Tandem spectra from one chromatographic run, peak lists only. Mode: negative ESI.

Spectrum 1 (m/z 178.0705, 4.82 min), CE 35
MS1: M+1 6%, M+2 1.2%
* 60.9916 : 100
* 61.9868 : 17
* 116.0699 : 6

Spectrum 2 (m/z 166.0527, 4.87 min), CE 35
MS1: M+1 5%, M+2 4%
* 68.9942 : 5
* 79.9557 : 36
* 80.9635 : 3
* 166.0526 : 100

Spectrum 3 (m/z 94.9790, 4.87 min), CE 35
* 76.9684 : 100
* 94.9789 : 50

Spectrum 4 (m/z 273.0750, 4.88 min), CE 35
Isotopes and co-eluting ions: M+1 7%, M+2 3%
* 61.9868 : 100

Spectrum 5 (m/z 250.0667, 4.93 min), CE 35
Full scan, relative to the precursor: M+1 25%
* 61.9868 : 100
* 125.0703 : 11
* 127.0496 : 11
* 145.0602 : 11
* 166.0527 : 18
* 169.0602 : 9
* 187.0708 : 28

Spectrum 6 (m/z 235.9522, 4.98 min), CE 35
* 61.9868 : 100
* 220.1454 : 7
* 221.1497 : 3

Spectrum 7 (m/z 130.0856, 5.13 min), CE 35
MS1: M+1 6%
* 86.0596 : 1
* 109.0386 : 1
* 112.0387 : 2
* 130.0856 : 100

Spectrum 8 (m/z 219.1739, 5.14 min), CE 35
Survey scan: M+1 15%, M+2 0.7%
* 219.0791 : 1
* 219.1024 : 1
* 219.1289 : 1
* 219.1740 : 100
* 219.2581 : 1

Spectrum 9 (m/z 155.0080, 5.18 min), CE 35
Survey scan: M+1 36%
* 109.0391 : 3
* 111.0183 : 100
* 112.0218 : 17

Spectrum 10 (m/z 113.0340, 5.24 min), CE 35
* 52.9895 : 8
* 54.9793 : 8
* 68.9941 : 100
* 85.0282 : 13
* 85.9658 : 9

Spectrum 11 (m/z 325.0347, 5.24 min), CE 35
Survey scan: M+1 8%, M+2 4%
* 124.9897 : 100

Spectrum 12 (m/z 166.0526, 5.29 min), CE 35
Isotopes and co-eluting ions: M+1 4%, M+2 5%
* 68.9941 : 6
* 79.9557 : 37
* 80.9634 : 3
* 166.0526 : 100

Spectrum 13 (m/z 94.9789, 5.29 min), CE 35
* 76.9684 : 100
* 94.9789 : 45

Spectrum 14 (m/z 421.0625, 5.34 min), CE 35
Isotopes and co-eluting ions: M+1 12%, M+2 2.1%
* 62.9625 : 16
* 199.0361 : 100

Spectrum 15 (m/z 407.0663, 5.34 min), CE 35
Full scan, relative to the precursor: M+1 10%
* 62.9625 : 59
* 80.9730 : 20
* 151.0149 : 4
* 199.0360 : 69
* 207.0218 : 8
* 225.0327 : 4
* 270.9936 : 10
* 325.0854 : 19
* 343.0956 : 100
* 389.0561 : 17

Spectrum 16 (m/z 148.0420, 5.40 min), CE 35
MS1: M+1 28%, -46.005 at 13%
* 58.8976 : 18
* 68.8781 : 19
* 71.0121 : 33
* 73.0279 : 17
* 75.0070 : 45
* 89.0228 : 100
* 120.9273 : 19
* 131.0340 : 28

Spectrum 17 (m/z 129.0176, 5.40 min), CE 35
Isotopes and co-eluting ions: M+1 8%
* 57.0330 : 38
* 58.9923 : 92
* 67.0173 : 100
* 68.9942 : 78
* 71.0122 : 3
* 83.0122 : 5
* 85.0279 : 23
* 86.0597 : 4
* 129.0176 : 11

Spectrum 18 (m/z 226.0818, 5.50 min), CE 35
* 61.9868 : 100
* 62.9625 : 37
* 77.0137 : 55
* 88.0380 : 23
* 110.0594 : 17
* 117.0361 : 15
* 122.8935 : 15
* 182.9652 : 14
* 226.0822 : 25

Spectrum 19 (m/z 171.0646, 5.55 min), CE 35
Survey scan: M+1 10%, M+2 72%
* 58.0283 : 39
* 70.0282 : 27
* 96.0074 : 31
* 111.0548 : 51
* 114.0178 : 35
* 127.0496 : 19
* 131.0447 : 25
* 154.9460 : 100
* 154.9581 : 16
* 155.0445 : 96

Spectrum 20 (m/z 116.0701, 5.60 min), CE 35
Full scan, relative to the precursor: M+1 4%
* 60.9915 : 1
* 98.0226 : 1
* 116.0700 : 100

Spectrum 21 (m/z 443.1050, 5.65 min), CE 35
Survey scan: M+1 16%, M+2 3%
* 62.9625 : 17
* 80.9729 : 3
* 199.0360 : 100

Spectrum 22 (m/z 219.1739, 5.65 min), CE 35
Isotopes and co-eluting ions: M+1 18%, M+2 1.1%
* 219.0785 : 1
* 219.1158 : 1
* 219.1741 : 100
* 219.2097 : 1
* 219.2580 : 1

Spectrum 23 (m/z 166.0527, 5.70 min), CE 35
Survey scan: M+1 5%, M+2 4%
* 68.9941 : 6
* 79.9557 : 38
* 80.9635 : 3
* 166.0526 : 100

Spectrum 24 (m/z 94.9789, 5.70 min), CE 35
* 76.9684 : 100
* 94.9789 : 48

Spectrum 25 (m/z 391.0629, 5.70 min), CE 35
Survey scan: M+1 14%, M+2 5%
* 62.9625 : 16
* 80.9729 : 3
* 85.0278 : 4
* 129.0175 : 32
* 191.0181 : 4
* 199.0360 : 100

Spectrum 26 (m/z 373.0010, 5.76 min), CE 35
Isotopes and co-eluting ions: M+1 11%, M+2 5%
* 62.9625 : 20
* 80.9730 : 4
* 129.0174 : 6
* 198.9537 : 10
* 199.0361 : 100

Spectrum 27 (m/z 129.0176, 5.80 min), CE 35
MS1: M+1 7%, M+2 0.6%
* 57.0331 : 44
* 58.9923 : 40
* 67.0173 : 100
* 68.9942 : 42
* 71.0121 : 5
* 83.0118 : 4
* 85.0279 : 18
* 129.0176 : 8

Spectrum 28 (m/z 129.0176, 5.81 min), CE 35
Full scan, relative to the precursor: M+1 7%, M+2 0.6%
* 70.0282 : 7
* 87.0437 : 3
* 88.0387 : 100
* 102.0180 : 4

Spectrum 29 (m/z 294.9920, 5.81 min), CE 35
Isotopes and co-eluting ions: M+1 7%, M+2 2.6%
* 83.0123 : 26
* 111.0071 : 100
* 120.9753 : 50
* 129.0178 : 25
* 138.9858 : 96
* 144.9948 : 12
* 155.0139 : 93
* 182.8379 : 6
* 188.9846 : 47
* 232.9923 : 48

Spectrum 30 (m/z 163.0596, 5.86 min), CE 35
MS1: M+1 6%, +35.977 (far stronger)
* 59.0122 : 10
* 71.0123 : 49
* 73.0280 : 11
* 83.0122 : 10
* 85.0279 : 22
* 89.0228 : 9
* 101.0227 : 100
* 113.0227 : 38
* 131.0334 : 7
* 163.0595 : 61

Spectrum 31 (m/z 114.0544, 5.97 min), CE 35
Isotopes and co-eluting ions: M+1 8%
* 66.0334 : 2
* 71.0123 : 2
* 86.0232 : 1
* 114.0544 : 100

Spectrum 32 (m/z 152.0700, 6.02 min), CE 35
* 59.0122 : 14
* 71.0122 : 20
* 72.0155 : 23
* 78.9574 : 100
* 80.9635 : 68
* 89.0228 : 22
* 90.0261 : 21
* 96.9678 : 16
* 102.0260 : 15
* 122.0359 : 16

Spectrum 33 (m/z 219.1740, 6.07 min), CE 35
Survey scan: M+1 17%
* 219.0971 : 1
* 219.1281 : 1
* 219.1740 : 100
* 219.2098 : 1
* 219.2630 : 1

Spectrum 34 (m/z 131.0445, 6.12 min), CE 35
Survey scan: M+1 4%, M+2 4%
* 57.9007 : 43
* 71.0309 : 54
* 73.0277 : 82
* 74.0231 : 100
* 80.9639 : 50
* 88.0385 : 77
* 90.0432 : 62
* 115.0214 : 84
* 115.9193 : 99

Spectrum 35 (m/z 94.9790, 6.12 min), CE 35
* 76.9684 : 100
* 94.9789 : 45

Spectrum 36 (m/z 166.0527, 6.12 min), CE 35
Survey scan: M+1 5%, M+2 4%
* 68.9942 : 7
* 79.9557 : 39
* 80.9635 : 4
* 166.0526 : 100

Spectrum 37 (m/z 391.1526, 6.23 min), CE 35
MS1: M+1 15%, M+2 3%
* 163.0384 : 10
* 166.0527 : 24
* 180.0650 : 100
* 196.0633 : 7

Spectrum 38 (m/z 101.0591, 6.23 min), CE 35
* 56.9943 : 92
* 60.9916 : 53
* 73.0279 : 4
* 101.0591 : 100

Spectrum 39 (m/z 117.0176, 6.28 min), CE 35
* 59.0123 : 24
* 60.9916 : 100
* 71.0122 : 9
* 72.9682 : 37
* 73.0279 : 55
* 74.0227 : 7
* 98.0191 : 6
* 117.0179 : 13

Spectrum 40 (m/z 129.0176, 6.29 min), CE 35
* 57.0331 : 23
* 58.9923 : 100
* 67.0174 : 52
* 68.9942 : 94
* 83.0122 : 4
* 85.0278 : 29
* 113.0509 : 3
* 121.9146 : 3
* 129.0177 : 6

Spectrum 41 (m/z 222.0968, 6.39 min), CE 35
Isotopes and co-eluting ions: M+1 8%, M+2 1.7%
* 57.0330 : 10
* 59.0123 : 12
* 59.9836 : 10
* 60.9916 : 100
* 71.0121 : 16
* 73.0279 : 36
* 83.0122 : 5
* 87.0073 : 10
* 101.0227 : 33
* 130.0495 : 8

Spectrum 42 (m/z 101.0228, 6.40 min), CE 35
* 56.9943 : 100
* 60.9916 : 54
* 71.0122 : 5
* 99.0411 : 5

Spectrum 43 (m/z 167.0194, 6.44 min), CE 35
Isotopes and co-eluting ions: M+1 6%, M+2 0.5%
* 68.9942 : 5
* 96.0187 : 10
* 97.0025 : 2
* 124.0135 : 62
* 142.0241 : 2
* 167.0194 : 100

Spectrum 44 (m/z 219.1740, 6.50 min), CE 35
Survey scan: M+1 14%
* 60.9915 : 1
* 148.9990 : 2
* 219.1741 : 100

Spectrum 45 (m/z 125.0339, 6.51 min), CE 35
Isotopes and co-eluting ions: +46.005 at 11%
* 60.2644 : 4
* 68.9391 : 4
* 75.6954 : 4
* 81.0441 : 100
* 95.6595 : 4
* 110.6570 : 4
* 125.0341 : 6

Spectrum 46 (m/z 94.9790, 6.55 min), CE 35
* 76.9684 : 100
* 94.9790 : 46

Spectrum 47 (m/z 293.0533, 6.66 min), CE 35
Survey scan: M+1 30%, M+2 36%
* 78.9172 : 9
* 80.9152 : 17
* 81.0441 : 81
* 125.0339 : 100
* 135.0279 : 4
* 220.1453 : 7
* 221.1541 : 11
* 236.1040 : 9

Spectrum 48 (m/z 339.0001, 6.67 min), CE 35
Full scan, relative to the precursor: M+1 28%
* 78.9173 : 21
* 80.9152 : 100

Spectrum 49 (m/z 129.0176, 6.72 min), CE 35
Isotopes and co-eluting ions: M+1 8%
* 57.0331 : 28
* 58.9923 : 100
* 67.0174 : 61
* 68.0488 : 4
* 68.9941 : 96
* 71.0122 : 4
* 74.0231 : 10
* 83.0121 : 8
* 85.0279 : 66
* 129.0174 : 15

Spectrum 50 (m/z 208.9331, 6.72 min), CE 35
* 57.0330 : 12
* 71.0122 : 10
* 72.9915 : 45
* 87.0071 : 100
* 92.9264 : 25
* 101.0225 : 10
* 129.0176 : 15
* 142.9971 : 12
* 154.9455 : 27
* 172.9562 : 19

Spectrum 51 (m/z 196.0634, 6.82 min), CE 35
* 75.0071 : 100
* 76.0105 : 37
* 78.9172 : 21
* 80.9152 : 15
* 108.0800 : 17
* 130.0207 : 25
* 136.8754 : 15
* 138.8734 : 58
* 178.0421 : 40
* 196.0652 : 43

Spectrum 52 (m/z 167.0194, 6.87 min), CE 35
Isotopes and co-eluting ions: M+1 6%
* 68.9942 : 7
* 69.0077 : 3
* 92.9263 : 2
* 96.0186 : 9
* 97.0026 : 2
* 124.0136 : 56
* 132.8661 : 4
* 142.0241 : 2
* 167.0194 : 100

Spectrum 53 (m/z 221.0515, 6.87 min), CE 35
* 69.9403 : 60
* 92.0326 : 100
* 138.8970 : 62

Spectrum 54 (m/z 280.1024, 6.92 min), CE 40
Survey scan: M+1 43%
* 59.0123 : 9
* 72.0075 : 100
* 84.0439 : 23
* 96.0438 : 10
* 98.0594 : 25
* 112.0387 : 8
* 116.0336 : 45
* 128.0335 : 17
* 128.0698 : 9
* 160.0598 : 78

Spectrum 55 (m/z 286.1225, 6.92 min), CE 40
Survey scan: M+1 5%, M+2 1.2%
* 61.0190 : 10
* 68.0490 : 11
* 72.0075 : 100
* 87.0539 : 16
* 88.0389 : 12
* 100.0661 : 31
* 118.0405 : 42
* 130.0492 : 29
* 131.0434 : 16
* 162.0666 : 77

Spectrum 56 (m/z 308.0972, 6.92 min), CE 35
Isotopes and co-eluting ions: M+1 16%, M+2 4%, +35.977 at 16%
* 87.0071 : 100
* 98.0594 : 18
* 170.0441 : 13

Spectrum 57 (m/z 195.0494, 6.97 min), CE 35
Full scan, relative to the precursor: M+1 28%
* 59.0123 : 13
* 71.0123 : 9
* 75.0071 : 100
* 85.0280 : 5
* 87.0072 : 10
* 89.0228 : 16
* 99.0070 : 6
* 129.0176 : 24
* 177.0388 : 27
* 195.0495 : 77

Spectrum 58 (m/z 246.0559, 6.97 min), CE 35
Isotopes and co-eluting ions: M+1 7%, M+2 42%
* 79.9555 : 6
* 166.0527 : 76
* 167.0195 : 6
* 196.0633 : 100

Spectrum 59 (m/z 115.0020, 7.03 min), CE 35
* 58.0364 : 6
* 68.9939 : 4
* 71.0123 : 100
* 71.0485 : 7
* 86.0267 : 5
* 86.0312 : 20
* 87.0347 : 26
* 88.0381 : 6
* 98.0227 : 5
* 115.0022 : 9

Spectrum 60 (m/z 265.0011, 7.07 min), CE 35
* 78.9172 : 100
* 80.9152 : 8

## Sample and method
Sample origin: Mus musculus
Acquired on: Thermo Q Exactive Orbitrap
Genotype: Akita diabetic dam
Material: maternal serum
Treatment: 13C-glucose infusion of dam for 3 hours
Health: diabetic pregnancy (hyperglycemic)
Time: embryonic day 18
Dataset: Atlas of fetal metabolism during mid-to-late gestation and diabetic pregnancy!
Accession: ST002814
